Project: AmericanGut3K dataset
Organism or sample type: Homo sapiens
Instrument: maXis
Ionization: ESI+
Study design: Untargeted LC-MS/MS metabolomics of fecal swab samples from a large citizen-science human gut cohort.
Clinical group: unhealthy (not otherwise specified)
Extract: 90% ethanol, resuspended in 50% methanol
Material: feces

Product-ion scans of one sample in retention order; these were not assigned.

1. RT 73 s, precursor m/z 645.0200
231.1113 | 19%;
266.9781 | 20%;
332.1005 | 20%;
343.9614 | 20%;
399.1174 | 22%;
431.6930 | 24%;
464.4701 | 21%;
616.1335 | 22%;
643.2374 | 72%;
645.0153 | 100%

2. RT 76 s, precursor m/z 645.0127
217.2011 | 26%;
293.0739 | 24%;
310.9224 | 22%;
351.8169 | 19%;
372.9743 | 18%;
563.2278 | 20%;
590.0325 | 21%;
602.1055 | 19%;
643.2365 | 42%;
645.0163 | 100%

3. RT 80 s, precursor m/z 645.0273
215.1025 | 32%;
227.1080 | 35%;
277.1249 | 34%;
330.0421 | 31%;
362.8813 | 29%;
432.0049 | 33%;
450.9280 | 32%;
474.5557 | 30%;
531.0589 | 31%;
643.2424 | 100%

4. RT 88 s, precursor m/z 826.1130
188.0732 | 17%;
205.1017 | 22%;
208.1149 | 10%;
259.0958 | 9%;
475.9513 | 12%;
555.0188 | 10%;
605.9303 | 10%;
622.0264 | 100%;
653.4411 | 13%;
704.5304 | 9%

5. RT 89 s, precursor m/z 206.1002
118.0649 | 11%;
132.0825 | 6%;
143.0730 | 3%;
144.0809 | 4%;
146.0596 | 28%;
159.0931 | 8%;
160.0959 | 4%;
170.0628 | 3%;
188.0705 | 100%;
189.0724 | 19%

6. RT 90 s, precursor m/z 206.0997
118.0650 | 11%;
132.0802 | 6%;
143.0748 | 6%;
144.0798 | 12%;
146.0615 | 40%;
147.0642 | 6%;
159.0908 | 9%;
188.0718 | 100%;
189.0750 | 18%;
206.1017 | 4%

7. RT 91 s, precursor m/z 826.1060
143.0713 | 9%;
188.0705 | 34%;
205.1006 | 24%;
290.9384 | 10%;
303.0513 | 10%;
497.4510 | 13%;
520.0195 | 10%;
540.0108 | 12%;
622.0257 | 100%;
623.0334 | 31%

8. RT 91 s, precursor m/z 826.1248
188.0691 | 29%;
205.0931 | 26%;
288.8741 | 6%;
347.0393 | 8%;
497.0855 | 7%;
540.0002 | 6%;
622.0306 | 100%;
623.0355 | 6%;
627.1593 | 6%;
691.0693 | 7%

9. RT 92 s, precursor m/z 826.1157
132.0855 | 7%;
145.0865 | 6%;
188.0686 | 14%;
205.0804 | 8%;
477.9870 | 9%;
574.8227 | 6%;
622.0286 | 100%;
623.0358 | 7%;
644.0103 | 11%;
720.1002 | 7%

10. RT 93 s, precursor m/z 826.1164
118.0611 | 6%;
185.0847 | 5%;
188.0700 | 19%;
203.9887 | 5%;
205.0980 | 34%;
221.1163 | 8%;
289.9424 | 5%;
614.1108 | 5%;
622.0305 | 100%;
623.0422 | 15%

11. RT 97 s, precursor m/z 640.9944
127.0378 | 89%;
203.9916 | 66%;
242.0590 | 71%;
248.0752 | 66%;
334.9494 | 100%;
404.0310 | 71%;
441.0485 | 95%;
478.8827 | 84%;
535.1444 | 71%;
602.0321 | 84%

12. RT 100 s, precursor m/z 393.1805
109.1076 | 64%;
126.0567 | 62%;
130.0915 | 100%;
188.0743 | 72%;
190.0672 | 60%;
198.0766 | 96%;
226.1424 | 62%;
357.3452 | 66%;
365.1669 | 66%;
374.1986 | 70%

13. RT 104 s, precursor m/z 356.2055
118.0345 | 10%;
147.0590 | 22%;
154.0897 | 10%;
199.1760 | 13%;
203.0066 | 11%;
206.0960 | 11%;
336.1384 | 16%;
354.0814 | 11%;
354.1479 | 17%;
356.2036 | 100%

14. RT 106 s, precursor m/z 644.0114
175.0967 | 11%;
221.0142 | 11%;
239.0149 | 11%;
287.1483 | 13%;
435.0255 | 11%;
551.1454 | 19%;
577.2148 | 11%;
641.4864 | 13%;
642.1948 | 11%;
644.0151 | 100%

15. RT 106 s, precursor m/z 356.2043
112.1147 | 7%;
147.0599 | 11%;
184.0998 | 11%;
192.0677 | 6%;
224.0874 | 8%;
239.0304 | 7%;
274.0134 | 8%;
340.1559 | 8%;
354.1866 | 7%;
356.2072 | 100%

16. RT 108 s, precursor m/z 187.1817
86.0963 | 21%;
123.0860 | 3%;
124.0775 | 3%;
128.9537 | 3%;
139.0603 | 5%;
145.9293 | 4%;
162.0285 | 4%;
169.0813 | 6%;
170.1510 | 14%;
187.1813 | 100%

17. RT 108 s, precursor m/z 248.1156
137.0466 | 10%;
159.0753 | 9%;
170.0959 | 13%;
189.0495 | 9%;
196.0649 | 9%;
204.0732 | 9%;
215.0793 | 26%;
230.1059 | 37%;
232.0919 | 10%;
248.1153 | 100%

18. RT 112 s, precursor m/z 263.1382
89.0633 | 2%;
91.0586 | 3%;
111.0435 | 3%;
228.1207 | 2%;
245.0917 | 4%;
256.0654 | 2%;
260.0165 | 2%;
261.1308 | 100%;
263.1371 | 37%

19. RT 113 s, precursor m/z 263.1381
86.0968 | 7%;
120.0831 | 3%;
131.0329 | 3%;
159.0916 | 4%;
180.1038 | 3%;
219.1500 | 3%;
250.7370 | 3%;
261.0722 | 5%;
261.1310 | 100%;
263.1352 | 54%

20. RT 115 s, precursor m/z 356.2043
138.0684 | 5%;
150.0747 | 5%;
186.1145 | 5%;
209.0895 | 5%;
222.0974 | 6%;
255.1319 | 5%;
282.1273 | 5%;
350.1333 | 5%;
354.1893 | 31%;
356.2032 | 100%

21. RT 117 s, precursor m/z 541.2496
81.0342 | 6%;
136.0797 | 8%;
221.1306 | 6%;
234.1116 | 5%;
298.0783 | 6%;
316.1563 | 6%;
340.0963 | 6%;
428.1979 | 6%;
498.5063 | 8%;
541.2443 | 100%

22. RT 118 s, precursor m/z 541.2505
116.0700 | 8%;
339.0800 | 7%;
349.1635 | 5%;
377.9052 | 6%;
389.1033 | 6%;
439.6638 | 5%;
468.2027 | 7%;
498.9962 | 5%;
527.2069 | 5%;
541.2455 | 100%

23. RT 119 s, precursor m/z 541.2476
149.0601 | 7%;
172.0800 | 7%;
202.1131 | 7%;
221.0754 | 6%;
236.1001 | 6%;
239.1003 | 6%;
344.1039 | 7%;
498.1775 | 7%;
539.1870 | 8%;
541.2538 | 100%

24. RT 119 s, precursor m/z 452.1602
116.0699 | 15%;
195.0791 | 26%;
223.0756 | 47%;
277.0889 | 14%;
322.1428 | 37%;
437.2008 | 19%;
449.1977 | 20%;
450.1863 | 16%;
450.2452 | 20%;
452.1573 | 100%

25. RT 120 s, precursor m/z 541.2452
168.0649 | 5%;
220.0620 | 5%;
255.0453 | 4%;
264.1202 | 6%;
321.1107 | 5%;
344.1714 | 7%;
381.1768 | 5%;
539.1865 | 6%;
539.2330 | 9%;
541.2456 | 100%

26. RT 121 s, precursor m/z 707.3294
127.0410 | 11%;
179.0302 | 14%;
194.0512 | 11%;
254.0755 | 10%;
266.1563 | 13%;
356.2094 | 12%;
595.2742 | 14%;
704.2775 | 10%;
705.2958 | 13%;
707.3293 | 100%

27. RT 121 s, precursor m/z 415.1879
222.0603 | 19%;
276.1741 | 14%;
335.1846 | 16%;
379.1851 | 18%;
381.1268 | 18%;
391.0541 | 13%;
397.1758 | 34%;
399.1967 | 15%;
413.1750 | 21%;
415.1885 | 100%

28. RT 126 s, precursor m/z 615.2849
97.0312 | 11%;
221.1098 | 7%;
223.9334 | 6%;
245.9434 | 6%;
297.1400 | 9%;
316.7603 | 9%;
355.0905 | 8%;
437.2483 | 6%;
590.1841 | 6%;
615.2843 | 100%

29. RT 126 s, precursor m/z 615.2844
143.0741 | 10%;
213.1274 | 6%;
245.9348 | 7%;
253.0940 | 6%;
255.0872 | 6%;
308.9466 | 6%;
353.9646 | 5%;
364.0991 | 7%;
613.2097 | 7%;
615.2856 | 100%

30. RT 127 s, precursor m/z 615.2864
85.0317 | 6%;
143.0681 | 4%;
204.0846 | 4%;
217.0981 | 4%;
221.1066 | 7%;
301.1205 | 5%;
403.1393 | 4%;
434.1589 | 4%;
612.2122 | 6%;
615.2816 | 100%

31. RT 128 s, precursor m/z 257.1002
98.9765 | 7%;
122.0578 | 8%;
136.0434 | 7%;
138.0279 | 9%;
165.0530 | 7%;
236.0705 | 7%;
238.1617 | 7%;
241.0856 | 6%;
247.0360 | 9%;
257.1004 | 100%

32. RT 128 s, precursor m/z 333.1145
86.0963 | 12%;
127.0380 | 9%;
147.1037 | 8%;
213.1311 | 10%;
223.1095 | 7%;
291.1414 | 11%;
296.1914 | 9%;
316.1161 | 7%;
331.1302 | 10%;
333.1187 | 100%

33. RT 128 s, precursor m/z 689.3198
91.0405 | 8%;
200.1911 | 8%;
262.1427 | 8%;
274.1168 | 8%;
550.9827 | 8%;
622.0397 | 8%;
641.0019 | 7%;
686.1718 | 8%;
687.1802 | 9%;
689.3255 | 100%

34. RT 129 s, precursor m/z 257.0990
86.0957 | 5%;
116.9333 | 7%;
128.0807 | 6%;
183.0696 | 6%;
190.0994 | 7%;
196.0957 | 8%;
212.0678 | 6%;
233.0092 | 7%;
244.0803 | 6%;
257.0969 | 100%

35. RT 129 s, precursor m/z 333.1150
163.0879 | 7%;
173.1304 | 5%;
175.0823 | 5%;
199.2002 | 5%;
240.1411 | 5%;
243.1035 | 7%;
254.7390 | 6%;
275.1024 | 7%;
287.1363 | 6%;
333.1142 | 100%

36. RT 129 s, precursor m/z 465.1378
169.1002 | 16%;
207.0562 | 11%;
270.1050 | 14%;
275.0651 | 11%;
303.0831 | 12%;
415.6822 | 13%;
421.2249 | 11%;
462.1866 | 17%;
463.2217 | 14%;
465.1398 | 100%

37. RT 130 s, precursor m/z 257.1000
99.0439 | 8%;
106.0304 | 7%;
122.8941 | 8%;
191.0847 | 9%;
205.0877 | 10%;
210.0681 | 8%;
211.0962 | 8%;
223.0545 | 8%;
238.0508 | 10%;
257.0993 | 100%

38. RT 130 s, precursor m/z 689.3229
245.1418 | 7%;
279.1423 | 10%;
325.1531 | 7%;
440.1311 | 8%;
453.0034 | 8%;
468.1315 | 6%;
539.1019 | 6%;
629.4900 | 6%;
672.2448 | 6%;
689.3202 | 100%

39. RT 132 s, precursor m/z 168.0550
84.9602 | 31%;
118.0555 | 6%;
126.0443 | 28%;
137.0118 | 7%;
139.0532 | 27%;
140.9505 | 11%;
146.0416 | 7%;
147.0438 | 12%;
148.0592 | 18%;
168.0554 | 100%

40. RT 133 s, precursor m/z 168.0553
84.9622 | 20%;
113.0347 | 6%;
115.0074 | 6%;
135.0500 | 8%;
144.0003 | 11%;
146.0434 | 6%;
149.0642 | 6%;
150.1194 | 7%;
153.9707 | 7%;
168.0535 | 100%

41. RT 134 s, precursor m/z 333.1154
117.0741 | 5%;
157.0838 | 6%;
245.1077 | 5%;
245.1402 | 6%;
247.0782 | 5%;
275.1122 | 16%;
316.1313 | 11%;
323.2170 | 5%;
331.0667 | 6%;
333.1135 | 100%

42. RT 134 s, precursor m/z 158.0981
76.9283 | 6%;
97.9673 | 8%;
106.9933 | 22%;
115.0568 | 5%;
116.9778 | 11%;
122.1053 | 6%;
127.0741 | 7%;
143.0736 | 17%;
151.9809 | 7%;
158.0969 | 100%

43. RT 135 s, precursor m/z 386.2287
110.0725 | 19%;
156.0762 | 11%;
175.1219 | 10%;
215.2142 | 10%;
224.0806 | 15%;
265.0752 | 14%;
340.2247 | 22%;
363.0436 | 13%;
384.2061 | 13%;
386.2299 | 100%

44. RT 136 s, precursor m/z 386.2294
98.1025 | 9%;
110.0726 | 11%;
156.0763 | 17%;
175.0389 | 11%;
215.1400 | 12%;
265.0781 | 10%;
340.2242 | 17%;
363.0451 | 13%;
384.2057 | 14%;
386.2301 | 100%

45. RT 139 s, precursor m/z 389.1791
149.1045 | 6%;
209.0841 | 9%;
228.1166 | 6%;
312.2190 | 7%;
329.0861 | 7%;
333.1644 | 9%;
371.1802 | 10%;
373.1028 | 8%;
387.1659 | 9%;
389.1804 | 100%

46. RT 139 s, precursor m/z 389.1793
98.0321 | 4%;
116.0684 | 6%;
133.0852 | 5%;
189.1008 | 6%;
195.0633 | 7%;
255.0994 | 6%;
286.1144 | 5%;
343.0018 | 4%;
387.1906 | 10%;
389.1802 | 100%

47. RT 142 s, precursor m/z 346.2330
89.0604 | 41%;
133.0859 | 43%;
134.0900 | 5%;
177.1125 | 17%;
221.1387 | 4%;
239.1488 | 4%;
327.2015 | 100%;
328.2043 | 27%;
329.2064 | 4%;
344.2279 | 6%

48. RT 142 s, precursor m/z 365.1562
305.1571 | 14%;
363.1068 | 2%;
363.1631 | 100%;
365.1609 | 27%

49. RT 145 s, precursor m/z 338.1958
86.0960 | 9%;
89.0600 | 8%;
103.0395 | 12%;
116.0739 | 13%;
133.0862 | 9%;
225.1224 | 7%;
233.1674 | 6%;
331.1601 | 8%;
336.1770 | 11%;
338.1953 | 100%

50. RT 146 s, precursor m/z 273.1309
120.0799 | 15%;
130.0906 | 12%;
146.1085 | 15%;
153.0265 | 12%;
184.0432 | 14%;
237.1384 | 10%;
255.0858 | 12%;
267.1204 | 12%;
271.0833 | 12%;
273.1300 | 100%

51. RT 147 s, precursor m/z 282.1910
155.1200 | 14%;
158.0857 | 12%;
159.0908 | 11%;
166.0885 | 18%;
176.0922 | 13%;
177.0320 | 10%;
177.1287 | 15%;
182.0806 | 11%;
189.0677 | 12%;
282.1872 | 100%

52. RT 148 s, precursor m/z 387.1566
89.0603 | 20%;
133.0871 | 18%;
134.0886 | 4%;
177.1117 | 5%;
257.0915 | 4%;
343.1331 | 6%;
346.6963 | 4%;
371.2298 | 49%;
372.2324 | 7%;
387.1564 | 100%

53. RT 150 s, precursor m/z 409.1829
231.0887 | 2%;
243.0542 | 2%;
349.1819 | 3%;
407.1881 | 100%;
409.1844 | 84%

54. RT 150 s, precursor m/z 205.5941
119.0482 | 8%;
135.0801 | 6%;
139.0530 | 24%;
145.0179 | 29%;
152.0573 | 9%;
161.0647 | 74%;
162.0650 | 5%;
163.0267 | 18%;
183.0781 | 100%;
189.0443 | 14%

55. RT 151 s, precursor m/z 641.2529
89.0605 | 12%;
133.0857 | 22%;
134.0892 | 5%;
156.0108 | 11%;
177.1121 | 15%;
271.0306 | 12%;
327.1947 | 3%;
371.2283 | 100%;
372.2290 | 16%;
373.2317 | 7%

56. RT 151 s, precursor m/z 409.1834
349.1836 | 11%;
350.1882 | 2%;
407.1892 | 100%;
409.1873 | 11%

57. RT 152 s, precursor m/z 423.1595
203.1074 | 7%;
230.0867 | 5%;
233.0722 | 8%;
245.7420 | 7%;
255.1353 | 5%;
256.0854 | 8%;
265.0922 | 8%;
363.1605 | 19%;
421.1673 | 100%;
423.1543 | 73%

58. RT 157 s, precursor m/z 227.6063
145.0170 | 17%;
161.0668 | 21%;
163.0293 | 20%;
183.0779 | 28%;
189.0437 | 26%;
190.0465 | 6%;
196.0850 | 5%;
205.0918 | 100%;
207.0528 | 30%;
208.0569 | 5%

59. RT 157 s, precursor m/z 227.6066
117.0414 | 8%;
130.0489 | 8%;
139.0542 | 14%;
145.0193 | 36%;
161.0664 | 56%;
163.0267 | 14%;
183.0771 | 53%;
189.0438 | 33%;
205.0918 | 100%;
207.0554 | 33%

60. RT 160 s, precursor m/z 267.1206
110.1003 | 10%;
120.0817 | 19%;
132.0814 | 9%;
133.0654 | 9%;
192.1014 | 10%;
198.0631 | 10%;
209.0334 | 10%;
223.0939 | 10%;
249.1056 | 10%;
267.1201 | 100%
